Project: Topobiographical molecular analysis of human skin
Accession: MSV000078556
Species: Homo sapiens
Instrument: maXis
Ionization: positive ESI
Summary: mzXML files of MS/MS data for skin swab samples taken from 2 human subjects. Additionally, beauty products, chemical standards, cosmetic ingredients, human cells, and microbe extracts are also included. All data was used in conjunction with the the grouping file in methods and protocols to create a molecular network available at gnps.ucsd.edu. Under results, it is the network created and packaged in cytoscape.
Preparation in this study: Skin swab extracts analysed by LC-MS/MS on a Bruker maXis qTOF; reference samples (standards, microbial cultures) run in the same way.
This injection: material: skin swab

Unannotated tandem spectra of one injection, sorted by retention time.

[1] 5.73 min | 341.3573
strong (>30%): 105.0318 163.0770 164.1210 267.2698 296.2947 297.2956
medium (5-30%): 115.0983 158.0701 171.0856 175.1532 209.0670 247.1726 284.2442 293.2473 296.3365 313.2103

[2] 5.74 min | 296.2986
strong (>30%): 257.2454 258.2549
medium (5-30%): 95.0861 107.0843 118.9913 125.1323 163.1479 173.1566 177.1613 221.2499 263.0772 275.2569 277.2255 279.0724

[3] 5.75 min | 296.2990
strong (>30%): 109.1012 257.2462
medium (5-30%): 99.0783 107.0843 149.1269 153.1326 155.1022 173.1305 179.1383 194.1254 208.9348 211.9748 237.1215 239.2369 251.0858 254.9408 258.2459 275.2527

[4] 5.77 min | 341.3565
strong (>30%): 296.2939 341.3519
medium (5-30%): 105.0371 159.1143 163.0722 164.0765 168.0206 227.1502 244.0662 246.0862 249.2337 255.0901 263.2032 290.1473 297.2992 309.2051 325.1624 339.2872

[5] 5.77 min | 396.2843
strong (>30%): 296.2942
medium (5-30%): 156.0743 177.0530 202.1286 248.0612 310.1609 394.2249
weak (<5%): 188.0300 297.2952 300.8992 329.2442 371.1706 375.7859

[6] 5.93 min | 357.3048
strong (>30%): 163.0744
medium (5-30%): 105.0325 105.0511 106.0356 121.1021 127.1129 136.1234 166.0984 177.1693 247.2416 265.2512 266.2491 296.2958 318.1912 324.3311 339.1114 339.2837 355.2785

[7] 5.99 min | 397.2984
strong (>30%): 99.0565 147.0582 331.2531 337.1227 341.9990 355.1414 370.2030 379.1658 395.2515

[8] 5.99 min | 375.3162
strong (>30%): 247.2411 265.2514 266.2521 339.2883
medium (5-30%): 107.0844 135.1185 136.1246 138.0905 149.1268 151.1474 177.1661 178.1605 185.1594 248.2428 253.2170 333.1450 340.2931 357.2972

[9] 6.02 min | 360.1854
strong (>30%): 163.0750
medium (5-30%): 105.0329 164.0782 358.3656
weak (<5%): 106.0374 123.0426 135.1139 163.1318 165.0808 317.2081

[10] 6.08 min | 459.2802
strong (>30%): 135.0806 191.1063
medium (5-30%): 105.0307 106.0417 107.0479 130.9930 145.1026 163.0770 173.0974 192.1118 235.1327 253.1418 263.1032 309.2038 310.2113 318.0034 323.1640 414.0788

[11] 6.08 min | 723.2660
strong (>30%): 381.1071
medium (5-30%): 161.0865 177.0979 193.1018 210.1580 257.2093 277.2124 283.2263 289.1728 291.1845 328.2133 347.2917 381.2553 382.1115 382.1682 383.1112 443.0723 445.1127

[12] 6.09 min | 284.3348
strong (>30%): 103.0736 105.0327 107.0863 108.0865 111.1148 129.0898 145.1260 149.1321 153.1227 159.1292 163.1372 201.1799 237.2221 247.2345 265.2198 269.2039 270.2118 282.0729

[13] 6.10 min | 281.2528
strong (>30%): 111.1180 138.0998 143.1116 149.0951 149.8146 155.1046 161.1328 207.1726 237.2207 237.9426 245.2209 246.2334 258.1058 263.2325 264.2394 279.2285
medium (5-30%): 109.1031

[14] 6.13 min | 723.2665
strong (>30%): 381.1095
medium (5-30%): 103.0171 163.0708 246.1422 303.7960 362.1185 365.1340 380.1844 382.1122 383.1221 384.1188 415.2376 506.0323 536.2844
weak (<5%): 325.2697 375.2694 389.1685 423.0915

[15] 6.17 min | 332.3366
strong (>30%): 105.0335 120.0890 149.0587 150.0610 275.8963
medium (5-30%): 113.1337 159.0790 240.2693 241.1921 267.1430 295.1910 327.1872

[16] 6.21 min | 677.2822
strong (>30%): 365.1343 366.1413
medium (5-30%): 209.0441 243.1724 265.2585 267.2667 269.1780 284.1705 337.1010 367.2594 383.1481 400.1723 429.1842 463.1821 634.3916 675.4046
weak (<5%): 297.2374

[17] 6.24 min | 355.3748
strong (>30%): 324.3238 338.3427
medium (5-30%): 107.0699 156.1065 175.9883 247.2476 260.0131 265.2529 275.1481 302.1902 313.1188 313.2947 317.1777 322.1684 324.1949 331.1390 332.3284 334.1867

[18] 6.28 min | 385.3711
strong (>30%): 324.3258
medium (5-30%): 325.3283 383.2025
weak (<5%): 169.0839 219.0405 239.0879 255.1000 259.1866 275.1505 298.1326 341.2013 351.2448 363.1900 382.4478 383.1316 383.3397 383.3776 383.4049

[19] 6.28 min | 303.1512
strong (>30%): 301.1392
medium (5-30%): 148.9495 157.1665 173.1409 174.1128 184.0167 192.1828 194.0034 202.8697 209.0216 211.0090 215.0045 259.2634 261.0346 283.0498 285.2372 286.2824 301.0598

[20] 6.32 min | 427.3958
strong (>30%): 324.3256
medium (5-30%): 135.1162 325.3275 326.3366
weak (<5%): 205.1643 219.1053 257.2506 277.1792 279.1489 315.0744 327.3371 382.1991 409.3516 413.3850 421.2145 423.1795 424.2845

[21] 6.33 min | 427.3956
strong (>30%): 324.3250
medium (5-30%): 325.3282 427.3896
weak (<5%): 326.3290

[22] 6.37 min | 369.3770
strong (>30%): 324.3262
medium (5-30%): 107.0863 325.3271 345.1973
weak (<5%): 106.0847 186.0586 209.1964 227.1240 277.1433 319.3199 326.2386 326.3238 345.8665 351.1368 351.1672 364.2062

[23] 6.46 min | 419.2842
strong (>30%): 141.1089 149.0223 163.0744 171.1167 184.0571 343.1836 417.2697
medium (5-30%): 105.0308 164.0802 165.0851 196.1165 202.1115 203.0481 239.1432 274.1554 296.1483 317.9995 403.3202

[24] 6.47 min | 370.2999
strong (>30%): 227.1264 324.3264
medium (5-30%): 119.0542 121.0638 133.0855 135.1161 167.1428 177.1137 229.1350 236.0419 268.2653 304.1321 307.2652 310.1425 325.3249 327.8745 333.1479 353.2149

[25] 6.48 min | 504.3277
strong (>30%): 407.3337
medium (5-30%): 133.0848 145.0972 156.0692 199.1293 210.1146 221.1449 239.1498 258.2431 291.2304 292.2287 303.6919 359.2080 408.3375 423.3101 424.3635 485.3421 486.3426

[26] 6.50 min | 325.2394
strong (>30%): 325.2353
medium (5-30%): 125.1301 235.0532 285.2752
weak (<5%): 95.0842 105.0673 119.0845 153.0316 183.1411 196.1025 225.0812 229.2179 233.0731 265.2551 267.2699 268.2677 289.1555 304.2845

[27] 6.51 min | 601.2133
strong (>30%): 601.2050
medium (5-30%): 149.0586 150.0652 163.0885 177.1134 233.0690 258.9145 283.2609 313.2101 330.2005 568.4054
weak (<5%): 168.1054 173.1330 229.2102 311.2954 441.2616 534.3062 569.3530

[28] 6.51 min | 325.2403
strong (>30%): 285.2775 286.2808 303.2862 323.2540
medium (5-30%): 105.0727 127.1487 139.9564 149.0199 151.1095 155.1799 171.1304 190.0445 193.1956 196.0173 206.8822 217.0353 267.2659 301.1347

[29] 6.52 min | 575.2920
strong (>30%): 575.2838
medium (5-30%): 142.9375 195.0585 237.0663 271.1655 283.1574 325.2344 455.3329 471.3239 494.3090 496.4228
weak (<5%): 119.0108 149.0029 160.9476 183.1251 213.9912 227.1321 365.2211

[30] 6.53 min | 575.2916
strong (>30%): 575.2837
medium (5-30%): 142.9369 455.3314 494.3048
weak (<5%): 107.0061 128.1122 149.0563 195.0617 280.1142 283.1518 345.2271 363.2444 451.2969 491.3429 495.3134 496.4124 497.4196 573.2578
